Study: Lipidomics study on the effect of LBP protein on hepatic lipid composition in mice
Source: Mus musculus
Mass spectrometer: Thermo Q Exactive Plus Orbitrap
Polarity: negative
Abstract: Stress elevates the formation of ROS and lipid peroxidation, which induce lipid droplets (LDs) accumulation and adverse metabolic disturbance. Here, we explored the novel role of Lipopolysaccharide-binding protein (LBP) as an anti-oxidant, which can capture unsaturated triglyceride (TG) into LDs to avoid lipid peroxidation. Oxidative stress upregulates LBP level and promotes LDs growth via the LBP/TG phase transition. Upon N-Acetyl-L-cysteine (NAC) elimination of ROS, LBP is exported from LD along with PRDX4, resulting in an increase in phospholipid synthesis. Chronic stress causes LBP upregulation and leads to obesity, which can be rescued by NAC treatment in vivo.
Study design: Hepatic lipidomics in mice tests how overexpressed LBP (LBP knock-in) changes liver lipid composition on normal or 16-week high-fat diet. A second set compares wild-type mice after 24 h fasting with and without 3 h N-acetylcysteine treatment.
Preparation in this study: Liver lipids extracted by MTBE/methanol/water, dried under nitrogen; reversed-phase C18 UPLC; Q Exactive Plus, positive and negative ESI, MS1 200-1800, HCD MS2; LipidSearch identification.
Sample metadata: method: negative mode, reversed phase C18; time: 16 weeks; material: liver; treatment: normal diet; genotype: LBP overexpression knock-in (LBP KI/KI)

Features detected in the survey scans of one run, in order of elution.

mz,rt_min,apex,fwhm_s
527.3554,17.03,5.6e4,72
513.3397,17.05,7.4e4,50
472.3328,17.05,6.5e4,25
253.9532,17.05,4.2e4,45
223.1320,17.05,3.8e4,60
239.9011,17.07,2.0e5,202
236.1035,17.07,1.1e5,27
361.1610,17.07,9.2e4,53
285.9065,17.07,7.5e4,34
225.9582,17.07,7.4e4,55
221.1528,17.07,7.1e4,179
275.8777,17.07,6.5e4,65
228.1585,17.07,5.4e4,321
223.0956,17.07,4.9e4,37
209.1164,17.07,4.8e4,30
429.1479,17.07,4.6e4,59
249.1476,17.07,3.9e4,122
216.0048,17.09,1.5e5,39
283.7761,17.09,6.3e4,29
247.8079,17.09,6.1e4,29
215.0658,17.09,6.0e4,80
362.7339,17.09,5.5e4,12
214.9479,17.09,4.7e4,10
327.2517,17.09,4.1e4,11
214.0127,17.09,4.0e4,41
203.8729,17.09,3.9e4,10
376.8883,17.09,3.8e4,10
214.9982,17.12,1.9e5,56
229.8723,17.12,1.4e5,193
299.1842,17.12,5.3e4,260
436.8916,17.12,5.1e4,180
231.1219,17.12,4.4e4,124
287.1115,17.12,3.8e4,25
204.9784,17.12,3.7e4,15
877.6581,17.14,1.1e5,54
364.8751,17.16,8.7e4,80
391.8937,17.16,4.5e4,10
323.9069,17.19,4.8e4,90
231.8693,17.21,7.4e4,32
879.6590,17.21,5.2e4,48
